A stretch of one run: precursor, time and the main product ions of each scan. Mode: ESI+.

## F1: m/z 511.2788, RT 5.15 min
{"productMz": [511.279, 509.305, 509.227, 508.803, 501.265, 500.303, 500.271, 478.304, 474.863, 473.299, 453.113, 451.511, 451.232, 451.105, 381.246, 359.211, 353.218, 346.985, 333.176, 330.294, 323.225, 321.115, 306.218, 276.161, 275.071, 223.020, 169.081, 147.114], "intensity": [100, 31, 14, 19, 13, 16, 14, 14, 15, 15, 14, 14, 12, 31, 14, 20, 14, 13, 14, 13, 13, 14, 14, 12, 12, 12, 13, 13]}

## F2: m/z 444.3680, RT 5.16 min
{"productMz": [444.367, 442.247, 441.754, 436.258, 425.292, 423.296, 407.146, 387.171, 371.141, 369.223, 365.192, 359.201, 327.213, 326.263, 312.381, 285.065, 236.129, 219.199, 213.117, 193.116, 189.075, 171.136, 159.026, 155.086, 145.010, 135.080, 122.071, 108.083], "intensity": [100, 20, 19, 23, 22, 24, 20, 24, 23, 22, 20, 22, 19, 20, 21, 26, 21, 30, 22, 23, 21, 45, 23, 20, 21, 21, 17, 17]}

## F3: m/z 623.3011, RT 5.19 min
{"productMz": [623.297, 621.470, 621.423, 621.344, 621.303, 620.387, 620.332, 619.378, 613.686, 603.335, 533.338, 437.477, 414.989, 411.183, 359.080, 338.284, 337.234, 309.119, 294.219, 227.164, 223.109, 195.143, 191.103, 189.116, 177.107, 137.053, 135.004, 125.088], "intensity": [100, 18, 36, 41, 18, 16, 19, 18, 18, 20, 16, 23, 17, 22, 19, 17, 17, 19, 16, 22, 22, 18, 20, 19, 19, 16, 16, 16]}

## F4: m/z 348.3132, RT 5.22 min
{"productMz": [348.312, 346.303, 346.218, 346.177, 331.224, 331.177, 330.298, 329.225, 328.214, 315.254, 310.124, 300.968, 289.006, 239.249, 226.250, 226.148, 222.090, 202.028, 200.154, 151.070, 139.106, 95.034], "intensity": [100, 37, 41, 33, 32, 34, 21, 18, 24, 31, 42, 51, 42, 33, 30, 45, 48, 41, 37, 14, 33, 45]}

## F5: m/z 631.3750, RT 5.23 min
{"productMz": [631.376, 629.386, 628.799, 628.375, 628.334, 621.827, 613.344, 596.373, 586.356, 558.044, 516.302, 487.311, 479.728, 463.085, 456.773, 452.267, 446.261, 443.216, 415.236, 409.184, 393.702, 384.212, 349.227, 323.190, 303.175, 207.094, 189.053, 125.097], "intensity": [96, 67, 80, 61, 85, 61, 100, 65, 81, 84, 59, 75, 72, 71, 74, 85, 70, 62, 62, 62, 62, 87, 74, 62, 65, 78, 70, 72]}

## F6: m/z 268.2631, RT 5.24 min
{"productMz": [253.044, 251.262, 251.237, 251.193, 250.252, 238.256, 236.153, 210.074, 209.046, 207.134, 155.071, 143.006], "intensity": [66, 56, 66, 62, 28, 90, 70, 80, 88, 100, 88, 70]}

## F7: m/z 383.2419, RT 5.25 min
{"productMz": [383.236, 381.263, 380.283, 367.176, 364.235, 363.119, 345.230, 343.144, 342.197, 341.178, 336.176, 324.160, 323.151, 321.101, 315.891, 313.226, 310.082, 306.121, 293.213, 267.262, 233.917, 227.095, 223.005, 218.061, 175.140, 137.093, 101.023, 91.055], "intensity": [48, 100, 18, 12, 12, 16, 11, 19, 15, 18, 19, 13, 15, 20, 10, 19, 11, 11, 22, 17, 17, 19, 21, 20, 14, 16, 16, 19]}

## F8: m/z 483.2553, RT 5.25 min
{"productMz": [483.255, 481.267, 464.075, 455.231, 451.210, 444.812, 421.354, 406.752, 388.123, 307.190, 296.168, 277.227, 271.161, 268.268, 265.139, 264.177, 258.723, 254.147, 246.143, 243.975, 202.948, 196.170, 173.076, 172.033, 171.110, 166.074, 161.068, 95.084], "intensity": [100, 15, 12, 14, 12, 15, 15, 16, 12, 12, 13, 16, 17, 13, 15, 13, 13, 12, 15, 14, 11, 17, 20, 21, 15, 11, 16, 19]}

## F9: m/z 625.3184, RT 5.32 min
{"productMz": [625.316, 623.353, 622.868, 622.356, 608.290, 595.805, 591.834, 526.508, 515.941, 455.316, 448.227, 415.273, 415.119, 393.320, 386.224, 339.277, 337.233, 335.199, 321.165, 287.206, 269.140, 227.905, 213.076, 200.101, 197.133, 185.118, 177.057, 171.100], "intensity": [100, 7, 8, 16, 5, 4, 5, 6, 5, 4, 4, 4, 4, 4, 4, 4, 5, 4, 4, 5, 4, 4, 4, 5, 5, 6, 4, 4]}

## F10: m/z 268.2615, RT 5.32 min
{"productMz": [268.263, 251.136, 250.796, 250.115, 247.989, 244.772, 239.252, 236.168, 236.086, 233.190, 227.074, 221.027, 214.144, 210.080, 208.066, 198.236, 176.898, 160.990, 153.124, 143.828, 109.101, 105.067], "intensity": [100, 5, 4, 8, 8, 6, 3, 2, 9, 6, 7, 6, 6, 4, 8, 5, 2, 2, 5, 5, 9, 7]}

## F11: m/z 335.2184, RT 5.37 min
{"productMz": [335.220, 333.205, 330.902, 325.157, 318.883, 317.183, 309.844, 307.152, 299.204, 289.183, 288.202, 286.179, 275.085, 273.111, 250.140, 235.130, 234.115, 219.141, 219.099, 201.036, 195.096, 185.928, 180.142, 150.120, 147.081, 127.108, 118.988], "intensity": [100, 24, 8, 14, 11, 7, 17, 22, 13, 12, 3, 11, 16, 3, 14, 14, 11, 10, 14, 17, 10, 12, 12, 13, 11, 8, 3]}

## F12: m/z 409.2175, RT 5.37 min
{"productMz": [409.218, 407.354, 407.234, 407.199, 406.372, 406.350, 389.238, 369.116, 355.301, 352.123, 341.138, 339.208, 339.153, 329.207, 326.167, 313.149, 309.231, 266.953, 266.102, 265.142, 251.196, 245.149, 237.222, 197.231, 181.910, 161.088, 154.096, 145.094], "intensity": [100, 32, 85, 31, 28, 39, 26, 33, 29, 47, 40, 31, 44, 31, 31, 34, 40, 31, 36, 35, 25, 30, 34, 34, 26, 31, 26, 41]}

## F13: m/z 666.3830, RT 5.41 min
{"productMz": [666.381, 664.881, 664.831, 664.406, 663.887, 663.836, 663.378, 649.233, 643.031, 628.051, 621.252, 604.948, 563.275, 521.561, 427.240, 406.239, 389.155, 377.707, 377.166, 376.243, 366.301, 234.084, 217.858, 200.171, 199.169, 177.116, 149.095, 141.099], "intensity": [100, 24, 12, 50, 23, 14, 11, 12, 14, 12, 12, 11, 11, 13, 13, 11, 12, 13, 11, 13, 26, 11, 12, 12, 23, 12, 11, 13]}

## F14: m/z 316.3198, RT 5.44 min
{"productMz": [316.320, 314.326, 314.026, 313.304, 313.075, 309.102, 305.286, 301.217, 288.905, 283.277, 282.133, 281.201, 280.234, 275.075, 273.230, 271.243, 269.267, 268.093, 255.211, 254.097, 247.920, 245.077, 237.215, 235.209, 193.086, 167.086, 139.060, 106.086], "intensity": [100, 18, 9, 12, 8, 8, 6, 7, 14, 6, 7, 13, 8, 7, 11, 12, 9, 12, 10, 12, 9, 11, 10, 7, 7, 9, 14, 12]}

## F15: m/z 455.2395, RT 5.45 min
{"productMz": [455.239, 452.281, 452.187, 451.219, 437.348, 423.297, 413.260, 400.448, 400.233, 397.011, 392.062, 387.274, 362.361, 354.308, 353.230, 335.997, 312.185, 309.154, 295.224, 280.228, 265.074, 209.046, 197.061, 139.111, 137.093, 99.938, 99.078, 88.935], "intensity": [100, 13, 13, 8, 10, 10, 9, 10, 13, 11, 11, 16, 9, 8, 11, 15, 11, 13, 9, 11, 9, 10, 8, 13, 12, 13, 14, 12]}

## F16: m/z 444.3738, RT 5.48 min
{"productMz": [444.369, 442.206, 420.277, 416.166, 410.236, 399.254, 393.127, 389.914, 389.254, 385.259, 383.979, 383.184, 382.044, 368.169, 344.322, 342.240, 334.154, 325.283, 264.119, 254.052, 223.124, 206.054, 189.045, 173.123, 135.078, 127.104, 125.086, 119.086], "intensity": [100, 23, 29, 33, 22, 23, 23, 21, 25, 23, 24, 25, 24, 28, 25, 26, 30, 22, 21, 24, 23, 21, 21, 26, 23, 30, 24, 25]}

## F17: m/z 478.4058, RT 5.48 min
{"productMz": [478.411, 476.570, 476.352, 476.311, 476.255, 475.514, 458.311, 416.373, 408.231, 406.115, 403.664, 387.242, 339.296, 336.180, 329.319, 328.314, 311.204, 284.289, 277.065, 276.182, 273.184, 259.057, 246.191, 239.884, 220.085, 206.119, 195.094, 193.119], "intensity": [100, 45, 37, 35, 35, 40, 29, 27, 39, 28, 37, 34, 31, 35, 59, 31, 31, 27, 29, 45, 37, 36, 38, 30, 42, 42, 30, 33]}

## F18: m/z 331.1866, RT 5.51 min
{"productMz": [331.184, 329.377, 329.319, 329.207, 329.156, 314.304, 312.135, 311.120, 302.317, 296.289, 287.173, 284.290, 281.158, 274.102, 273.183, 271.236, 268.839, 235.200, 234.858, 217.036, 202.169, 200.070, 191.180, 149.060, 137.058, 105.029], "intensity": [100, 22, 26, 39, 31, 52, 11, 20, 28, 28, 30, 15, 28, 28, 33, 28, 15, 31, 36, 20, 28, 13, 31, 31, 31, 51]}

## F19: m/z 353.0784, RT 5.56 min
{"productMz": [351.220, 351.194, 351.164, 337.199, 334.201, 333.198, 313.184, 312.126, 312.041, 311.120, 310.170, 307.173, 293.200, 289.186, 285.039, 284.904, 281.188, 277.864, 276.724, 275.200, 269.189, 249.153, 247.131, 245.825, 235.209, 223.127, 197.019, 88.077], "intensity": [14, 31, 25, 32, 34, 26, 30, 37, 25, 100, 36, 40, 25, 28, 33, 14, 38, 17, 19, 24, 37, 34, 23, 35, 54, 39, 21, 44]}

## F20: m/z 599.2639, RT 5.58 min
{"productMz": [599.258, 597.561, 597.322, 581.312, 579.827, 564.391, 563.355, 559.245, 529.339, 384.256, 340.187, 339.281, 338.280, 337.272, 335.108, 326.703, 313.205, 311.125, 263.176, 263.128, 241.134, 229.160, 227.125, 219.819, 209.156, 203.116, 201.124, 142.934], "intensity": [57, 18, 24, 16, 21, 31, 14, 15, 15, 15, 15, 16, 20, 100, 16, 22, 16, 25, 15, 19, 20, 16, 23, 20, 17, 17, 16, 15]}

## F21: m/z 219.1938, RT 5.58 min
{"productMz": [217.186, 217.101, 214.223, 209.124, 209.089, 203.144, 201.158, 128.982, 113.002, 105.033, 102.092, 80.038], "intensity": [33, 100, 42, 48, 38, 30, 37, 31, 40, 52, 46, 34]}

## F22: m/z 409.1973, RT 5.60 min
{"productMz": [409.201, 407.339, 407.280, 407.268, 407.258, 393.233, 391.223, 379.170, 376.324, 371.077, 367.192, 361.986, 359.114, 351.146, 319.697, 307.152, 307.110, 281.178, 278.017, 277.211, 266.044, 261.043, 256.982, 218.134, 199.125, 196.120, 123.115, 102.971], "intensity": [100, 9, 13, 9, 10, 11, 8, 7, 8, 11, 10, 9, 7, 9, 8, 7, 7, 9, 12, 9, 10, 11, 11, 10, 8, 9, 9, 9]}

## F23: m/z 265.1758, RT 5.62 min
{"productMz": [265.177, 263.247, 263.198, 263.173, 250.049, 205.037, 181.068, 153.097, 150.011, 135.117, 128.059, 123.109], "intensity": [100, 29, 30, 29, 29, 35, 27, 26, 17, 34, 31, 31]}

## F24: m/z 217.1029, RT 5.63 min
{"productMz": [217.105, 215.091, 196.115, 188.122, 177.092, 156.149, 141.990], "intensity": [100, 29, 18, 6, 15, 22, 13]}

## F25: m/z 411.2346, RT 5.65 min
{"productMz": [411.239, 409.204, 408.344, 392.291, 374.004, 373.265, 373.227, 372.093, 369.132, 368.276, 364.201, 349.154, 347.697, 343.167, 340.066, 330.158, 324.179, 320.160, 319.232, 307.142, 298.268, 273.832, 249.157, 239.160, 183.141, 155.029, 132.993, 123.087], "intensity": [100, 12, 9, 8, 7, 12, 10, 11, 12, 9, 14, 16, 13, 10, 6, 10, 10, 9, 10, 9, 7, 9, 6, 9, 9, 12, 10, 11]}

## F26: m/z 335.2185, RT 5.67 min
{"productMz": [335.218, 333.323, 333.201, 320.150, 319.239, 319.079, 304.167, 295.190, 293.214, 276.165, 269.166, 268.980, 262.128, 255.059, 248.105, 246.809, 244.900, 240.019, 225.060, 199.904, 181.046, 172.025, 161.981, 161.056, 159.026, 128.030, 119.834, 103.120], "intensity": [100, 8, 15, 8, 8, 5, 6, 7, 6, 7, 8, 5, 7, 6, 5, 6, 6, 6, 9, 6, 5, 7, 5, 8, 8, 6, 8, 5]}

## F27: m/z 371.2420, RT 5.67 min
{"productMz": [371.243, 369.250, 369.216, 369.174, 335.305, 335.221, 333.133, 325.251, 324.218, 316.217, 312.125, 292.165, 278.219, 278.100, 275.237, 269.267, 268.318, 268.261, 261.165, 257.212, 255.232, 193.119, 184.982, 155.148, 130.171, 129.061, 125.088, 101.883], "intensity": [100, 37, 31, 31, 26, 35, 28, 28, 26, 31, 29, 29, 48, 28, 35, 26, 32, 92, 23, 22, 83, 30, 30, 31, 24, 22, 38, 36]}

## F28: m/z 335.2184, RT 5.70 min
{"productMz": [335.218, 333.154, 329.749, 315.230, 301.200, 289.186, 224.067, 203.144, 193.919, 171.215, 155.101, 150.943, 139.887], "intensity": [100, 21, 5, 19, 14, 21, 20, 21, 7, 16, 14, 21, 15]}

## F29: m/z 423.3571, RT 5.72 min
{"productMz": [423.354, 421.259, 418.842, 405.113, 403.185, 392.228, 381.138, 369.185, 362.164, 353.136, 343.141, 325.405, 321.296, 320.293, 291.115, 275.270, 246.962, 234.084, 234.002, 233.111, 230.116, 227.062, 214.872, 210.124, 209.124, 205.112, 196.034, 180.094], "intensity": [52, 15, 9, 11, 10, 10, 8, 10, 9, 10, 9, 10, 19, 100, 9, 13, 13, 9, 18, 11, 9, 10, 13, 14, 11, 9, 11, 10]}

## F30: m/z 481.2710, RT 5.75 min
{"productMz": [481.274, 479.376, 478.840, 470.727, 464.809, 462.067, 461.326, 461.186, 452.704, 450.281, 425.322, 419.286, 353.215, 352.202, 308.269, 297.139, 284.089, 277.145, 266.204, 255.090, 252.937, 243.149, 217.136, 213.143, 199.173, 199.148, 149.083, 141.989], "intensity": [100, 41, 34, 44, 30, 33, 40, 33, 33, 33, 30, 30, 39, 29, 29, 36, 30, 58, 33, 36, 31, 39, 39, 28, 40, 40, 41, 28]}

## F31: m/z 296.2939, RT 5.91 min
{"productMz": [296.295, 294.243, 294.206, 281.165, 279.229, 272.760, 257.250, 238.213, 236.738, 235.039, 234.895, 209.150, 201.195, 174.175, 169.148, 165.823, 161.128, 160.129, 137.098, 104.074, 103.035], "intensity": [100, 12, 6, 8, 8, 8, 11, 7, 4, 6, 4, 9, 14, 16, 12, 13, 16, 11, 3, 10, 11]}

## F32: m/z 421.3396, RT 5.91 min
{"productMz": [421.340, 419.383, 419.258, 419.231, 419.166, 396.179, 387.289, 374.196, 363.335, 355.129, 351.034, 341.289, 341.263, 339.853, 321.148, 318.286, 299.180, 296.295, 290.199, 270.218, 261.114, 247.094, 232.073, 209.156, 165.980, 165.211, 142.890, 126.053], "intensity": [100, 5, 5, 6, 7, 4, 5, 5, 4, 5, 5, 5, 5, 6, 4, 12, 7, 7, 7, 6, 6, 5, 6, 5, 5, 4, 6, 6]}

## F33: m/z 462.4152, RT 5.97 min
{"productMz": [462.414, 460.389, 459.304, 415.188, 400.372, 381.690, 370.019, 365.159, 357.356, 345.212, 334.190, 320.980, 314.298, 301.103, 295.183, 279.156, 271.128, 269.306, 246.197, 219.138, 198.040, 181.797, 169.078, 154.101, 146.111, 136.918, 132.100, 120.089], "intensity": [100, 3, 4, 3, 4, 3, 3, 3, 3, 4, 3, 3, 4, 4, 3, 4, 4, 4, 4, 4, 5, 4, 3, 6, 5, 4, 4, 4]}

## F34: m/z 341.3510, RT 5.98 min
{"productMz": [341.351, 339.244, 339.112, 320.894, 316.864, 305.244, 303.026, 297.290, 296.295, 296.240, 283.291, 282.273, 281.181, 268.233, 268.174, 261.188, 257.247, 240.235, 240.062, 234.188, 233.820, 233.227, 232.249, 205.129, 201.957, 175.119, 152.117, 118.033], "intensity": [100, 6, 9, 7, 8, 7, 8, 9, 10, 7, 9, 8, 7, 8, 5, 7, 6, 7, 8, 8, 10, 6, 9, 6, 6, 6, 8, 9]}

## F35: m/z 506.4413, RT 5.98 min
{"productMz": [506.440, 504.792, 504.711, 504.344, 504.300, 503.956, 491.247, 457.344, 455.720, 412.245, 401.277, 400.374, 379.105, 357.145, 338.907, 307.749, 273.147, 241.109, 233.069, 228.200, 227.202, 199.119, 177.113, 151.082, 141.021, 133.087, 114.088, 102.983], "intensity": [100, 14, 27, 17, 20, 17, 16, 16, 18, 17, 15, 17, 13, 16, 14, 13, 15, 17, 17, 15, 20, 16, 17, 21, 14, 21, 17, 21]}

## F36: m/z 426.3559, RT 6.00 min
{"productMz": [426.356, 424.702, 424.344, 424.286, 424.161, 409.277, 384.202, 383.164, 371.310, 357.137, 356.168, 345.230, 338.171, 335.164, 327.130, 324.100, 322.314, 308.262, 307.261, 290.182, 248.096, 248.008, 247.194, 239.055, 223.157, 195.987, 130.160, 121.101], "intensity": [100, 9, 7, 10, 9, 8, 11, 9, 10, 8, 11, 10, 9, 9, 8, 12, 10, 8, 26, 9, 8, 7, 8, 6, 9, 9, 6, 12]}

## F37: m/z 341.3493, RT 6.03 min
{"productMz": [341.350, 339.274, 339.248, 327.080, 322.297, 321.101, 303.213, 301.815, 296.297, 280.198, 279.229, 277.208, 277.171, 273.967, 269.045, 253.184, 246.969, 246.919, 227.116, 222.945, 221.148, 213.178, 205.759, 181.046, 174.961, 138.090, 126.855, 124.078], "intensity": [100, 18, 29, 14, 10, 11, 12, 9, 26, 9, 13, 10, 15, 16, 17, 16, 17, 14, 17, 22, 17, 15, 8, 12, 23, 11, 22, 21]}

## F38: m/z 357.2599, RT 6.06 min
{"productMz": [357.260, 355.370, 355.147, 354.386, 341.271, 340.260, 339.237, 339.208, 338.342, 338.263, 332.298, 321.311, 315.195, 314.301, 297.962, 297.296, 296.290, 282.290, 270.257, 269.247, 263.182, 262.969, 249.194, 243.128, 211.129, 198.968, 144.098, 143.895], "intensity": [100, 6, 7, 7, 8, 8, 6, 9, 9, 5, 7, 7, 5, 6, 8, 6, 11, 5, 6, 7, 7, 6, 8, 9, 8, 6, 6, 7]}

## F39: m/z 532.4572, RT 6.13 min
{"productMz": [532.455, 530.888, 530.846, 530.434, 529.582, 512.687, 495.677, 470.166, 457.191, 446.228, 444.175, 437.036, 432.212, 427.673, 412.258, 405.181, 387.202, 348.225, 343.222, 338.332, 327.253, 317.102, 263.063, 227.200, 214.129, 160.125, 128.969, 103.058], "intensity": [100, 30, 29, 27, 30, 40, 27, 24, 29, 27, 31, 27, 30, 29, 27, 25, 25, 26, 25, 28, 33, 29, 25, 38, 26, 25, 28, 27]}

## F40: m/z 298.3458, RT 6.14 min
{"productMz": [298.345, 296.302, 283.854, 283.258, 283.225, 282.317, 278.252, 257.250, 235.777, 228.068, 223.195, 209.194, 209.118, 206.082, 183.141, 129.052, 123.111, 96.986, 95.086], "intensity": [100, 7, 9, 9, 8, 7, 12, 8, 10, 7, 7, 9, 10, 4, 10, 7, 7, 6, 10]}

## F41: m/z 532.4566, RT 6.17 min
{"productMz": [532.457, 486.978, 472.322, 470.667, 470.399, 463.262, 438.235, 415.286, 399.811, 391.160, 387.356, 379.237, 378.288, 370.065, 343.211, 338.342, 331.178, 319.111, 303.176, 255.227, 245.130, 203.141, 182.194, 172.993, 146.093, 136.818, 135.113, 132.092], "intensity": [100, 8, 7, 8, 7, 7, 7, 9, 7, 8, 7, 7, 8, 8, 7, 7, 6, 7, 7, 9, 7, 7, 8, 7, 8, 10, 7, 10]}

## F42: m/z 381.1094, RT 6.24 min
{"productMz": [381.112, 379.291, 379.246, 379.206, 378.257, 370.188, 361.278, 360.738, 356.803, 351.205, 343.270, 341.201, 333.176, 323.259, 322.315, 319.303, 313.195, 299.242, 295.197, 279.153, 267.152, 265.159, 251.736, 243.165, 145.063, 143.118, 133.096, 125.057], "intensity": [100, 40, 23, 23, 30, 40, 28, 34, 31, 25, 28, 28, 24, 31, 26, 20, 40, 28, 27, 25, 26, 30, 26, 25, 29, 31, 27, 25]}

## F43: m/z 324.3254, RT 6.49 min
{"productMz": [324.325, 286.280, 285.292, 285.270, 281.124, 280.271, 275.144, 261.889, 251.237, 242.216, 198.152, 173.024, 168.078, 167.970, 167.942, 165.152, 161.093, 147.881, 119.086, 103.053], "intensity": [100, 10, 7, 7, 3, 6, 3, 13, 7, 8, 2, 8, 4, 2, 3, 8, 20, 8, 7, 10]}

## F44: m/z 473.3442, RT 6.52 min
{"productMz": [473.344, 471.759, 471.383, 471.331, 470.930, 450.235, 449.741, 449.234, 432.223, 396.353, 390.200, 372.277, 369.702, 360.269, 353.237, 340.165, 295.268, 291.230, 285.287, 285.133, 281.201, 241.984, 236.144, 171.097, 151.197, 147.073, 112.968, 105.065], "intensity": [100, 24, 22, 23, 22, 22, 30, 19, 21, 21, 26, 20, 26, 21, 19, 19, 20, 20, 21, 25, 26, 19, 25, 23, 21, 30, 26, 20]}

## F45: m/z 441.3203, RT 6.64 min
{"productMz": [441.323, 439.358, 439.279, 409.257, 384.057, 375.390, 371.272, 367.287, 335.250, 324.305, 323.291, 316.181, 315.181, 309.285, 292.236, 273.220, 269.228, 259.297, 245.183, 241.161, 184.114, 177.110, 165.086, 135.099, 135.080, 133.079, 102.066, 99.045], "intensity": [20, 43, 17, 21, 18, 18, 22, 17, 16, 27, 27, 42, 100, 18, 25, 18, 19, 26, 17, 20, 22, 22, 17, 17, 22, 20, 22, 18]}

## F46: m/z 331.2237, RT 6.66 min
{"productMz": [331.223, 329.085, 311.092, 293.173, 291.166, 289.179, 273.124, 259.867, 256.086, 242.973, 241.922, 233.090, 203.181], "intensity": [100, 30, 18, 32, 4, 22, 23, 27, 7, 24, 17, 19, 21]}

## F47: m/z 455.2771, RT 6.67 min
{"productMz": [455.272, 453.288, 452.395, 441.326, 439.348, 373.711, 369.170, 368.165, 338.735, 333.209, 315.177, 311.064, 306.675, 295.193, 291.159, 258.247, 254.138, 253.117, 247.241, 232.124, 229.193, 223.154, 210.115, 182.057, 177.109, 155.138, 133.098, 103.078], "intensity": [100, 82, 14, 26, 15, 20, 17, 16, 16, 16, 14, 15, 20, 16, 21, 15, 17, 18, 22, 24, 15, 21, 19, 15, 21, 15, 14, 16]}

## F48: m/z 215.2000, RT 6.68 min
{"productMz": [215.199, 213.139, 209.081, 204.972, 195.173, 195.057, 193.097, 188.936, 184.187, 178.809, 177.158, 174.990, 153.161, 147.071, 145.120, 131.102, 123.113, 117.087, 111.112, 109.100, 101.061, 98.987, 97.094, 95.080], "intensity": [100, 37, 22, 8, 27, 27, 32, 26, 45, 10, 30, 37, 29, 37, 32, 29, 11, 30, 24, 40, 32, 21, 29, 35]}

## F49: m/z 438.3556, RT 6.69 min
{"productMz": [438.353, 436.353, 436.255, 430.244, 389.756, 353.910, 344.953, 343.391, 335.757, 315.182, 309.284, 285.277, 273.220, 237.167, 215.199, 209.194, 209.147, 207.226, 190.045, 181.028, 174.094, 174.020, 167.117, 135.004, 121.099, 114.094, 105.063, 82.874], "intensity": [100, 20, 18, 18, 18, 18, 25, 20, 19, 22, 30, 21, 18, 19, 17, 19, 20, 24, 17, 17, 22, 18, 18, 21, 18, 18, 17, 20]}

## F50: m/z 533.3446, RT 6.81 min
{"productMz": [533.345, 531.820, 531.387, 531.322, 531.076, 530.979, 497.468, 495.362, 489.325, 488.829, 461.264, 397.824, 345.234, 339.215, 334.678, 320.930, 309.004, 289.196, 265.162, 255.232, 231.053, 215.056, 177.113, 147.098, 146.086, 133.082, 123.045, 100.987], "intensity": [60, 14, 100, 21, 7, 7, 5, 5, 5, 5, 5, 5, 6, 7, 6, 5, 6, 5, 5, 6, 6, 5, 5, 6, 6, 5, 6, 6]}

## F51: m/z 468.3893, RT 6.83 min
{"productMz": [468.394, 466.374, 466.336, 465.772, 465.543, 452.366, 451.365, 436.255, 407.336, 395.248, 383.174, 378.170, 377.167, 364.323, 332.001, 283.175, 265.169, 255.227, 239.144, 212.206, 207.097, 188.114, 178.110, 177.119, 133.081, 131.065, 124.084, 109.097], "intensity": [18, 18, 19, 22, 20, 100, 84, 18, 27, 20, 21, 17, 21, 19, 24, 59, 18, 28, 19, 18, 20, 18, 17, 23, 17, 18, 19, 20]}

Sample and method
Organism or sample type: Homo sapiens
Acquired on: maXis
Extract: ethanol-water (1:1)
Material: skin swab
Clinical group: healthy
Method: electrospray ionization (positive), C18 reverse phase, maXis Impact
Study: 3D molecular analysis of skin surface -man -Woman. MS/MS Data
